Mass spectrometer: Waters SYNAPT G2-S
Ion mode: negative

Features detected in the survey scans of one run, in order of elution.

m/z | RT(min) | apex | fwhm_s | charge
278.914 | 14.01 | 5.1e2 | 16 | -
522.823 | 14.01 | 4.9e2 | 5 | -
476.787 | 14.01 | 4.8e2 | 4 | -
343.834 | 14.01 | 4.4e2 | 9 | -
644.704 | 14.01 | 4.1e2 | 5 | -
190.928 | 14.02 | 4.2e3 | 4 | -
146.939 | 14.02 | 2.7e3 | 5 | -
342.835 | 14.02 | 2.3e3 | 4 | -
102.949 | 14.02 | 1.3e3 | 5 | -
262.858 | 14.02 | 1.2e3 | 3 | -
310.861 | 14.02 | 1.2e3 | 4 | -
470.813 | 14.02 | 8.7e2 | 6 | -
336.858 | 14.02 | 7.2e2 | 4 | -
564.762 | 14.02 | 5.1e2 | 11 | -
478.804 | 14.02 | 4.8e2 | 6 | -
324.863 | 14.04 | 2.4e3 | 7 | -
434.870 | 14.04 | 1.8e3 | 5 | -
276.896 | 14.04 | 1.3e3 | 4 | -
340.836 | 14.04 | 1.2e3 | 7 | -
570.844 | 14.04 | 9.6e2 | 6 | -
450.842 | 14.04 | 9.4e2 | 4 | -
502.857 | 14.04 | 9.1e2 | 5 | -
454.819 | 14.04 | 8.1e2 | 4 | -
456.859 | 14.04 | 8.0e2 | 4 | -
388.872 | 14.04 | 6.9e2 | 8 | -
102.972 | 14.04 | 6.4e2 | 18 | -
86.977 | 14.04 | 6.3e2 | 12 | -
114.989 | 14.04 | 6.0e2 | 11 | -
294.830 | 14.04 | 5.6e2 | 5 | -
586.817 | 14.04 | 5.6e2 | 7 | -
146.961 | 14.06 | 2.9e3 | 17 | -
372.900 | 14.06 | 2.0e3 | 7 | -
440.887 | 14.06 | 1.9e3 | 7 | -
392.849 | 14.06 | 1.8e3 | 7 | -
508.873 | 14.06 | 1.1e3 | 3 | -
376.878 | 14.06 | 1.1e3 | 8 | -
522.806 | 14.06 | 9.2e2 | 6 | -
308.890 | 14.06 | 8.7e2 | 7 | -
268.868 | 14.06 | 8.2e2 | 10 | -
576.861 | 14.06 | 7.7e2 | 9 | -
178.949 | 14.06 | 6.3e2 | 15 | -
544.787 | 14.06 | 5.4e2 | 5 | -
195.910 | 14.06 | 5.0e2 | 18 | -
424.822 | 14.06 | 4.4e2 | 6 | -
246.886 | 14.06 | 4.1e2 | 6 | -
242.943 | 14.07 | 3.8e3 | 17 | -
310.931 | 14.07 | 2.0e3 | 14 | -
444.864 | 14.07 | 1.1e3 | 7 | -
512.852 | 14.07 | 1.0e3 | 7 | -
200.881 | 14.07 | 9.3e2 | 22 | -
224.939 | 14.07 | 9.1e2 | 16 | -
580.839 | 14.07 | 7.2e2 | 10 | -
239.903 | 14.07 | 5.9e2 | 17 | -
208.961 | 14.07 | 4.7e2 | 6 | -
642.808 | 14.07 | 4.3e2 | 5 | -
476.805 | 14.07 | 4.2e2 | 8 | -
378.917 | 14.09 | 2.0e3 | 16 | -
596.809 | 14.09 | 6.6e2 | 7 | -
164.927 | 14.09 | 6.5e2 | 18 | -
292.926 | 14.09 | 5.3e2 | 14 | -
644.847 | 14.09 | 5.2e2 | 8 | -
446.904 | 14.12 | 7.6e2 | 17 | -
518.868 | 14.12 | 6.9e2 | 16 | -
582.879 | 14.12 | 5.6e2 | 14 | -
178.933 | 14.12 | 4.4e2 | 14 | -
360.911 | 14.14 | 4.6e2 | 17 | -
382.893 | 14.15 | 5.5e2 | 13 | -
528.826 | 14.17 | 8.4e2 | 10 | -
514.891 | 14.17 | 6.8e2 | 18 | -
452.922 | 14.17 | 6.4e2 | 20 | -
274.884 | 14.17 | 5.5e2 | 18 | -
586.855 | 14.17 | 4.7e2 | 11 | -
132.868 | 14.21 | 6.9e2 | 11 | -
134.866 | 14.22 | 7.6e2 | 15 | -
450.881 | 14.22 | 7.5e2 | 12 | -
234.869 | 14.27 | 4.5e2 | 37 | -
164.915 | 14.35 | 4.1e2 | 6 | -
666.738 | 14.42 | 4.3e2 | 19 | -
196.903 | 14.44 | 4.9e2 | 22 | -
458.800 | 14.49 | 4.2e2 | 20 | -
476.775 | 14.57 | 6.3e2 | 34 | -
312.840 | 14.62 | 4.3e2 | 23 | -
342.834 | 14.64 | 6.6e2 | 27 | -
322.864 | 14.64 | 4.8e2 | 20 | -
394.791 | 14.69 | 6.0e2 | 18 | -
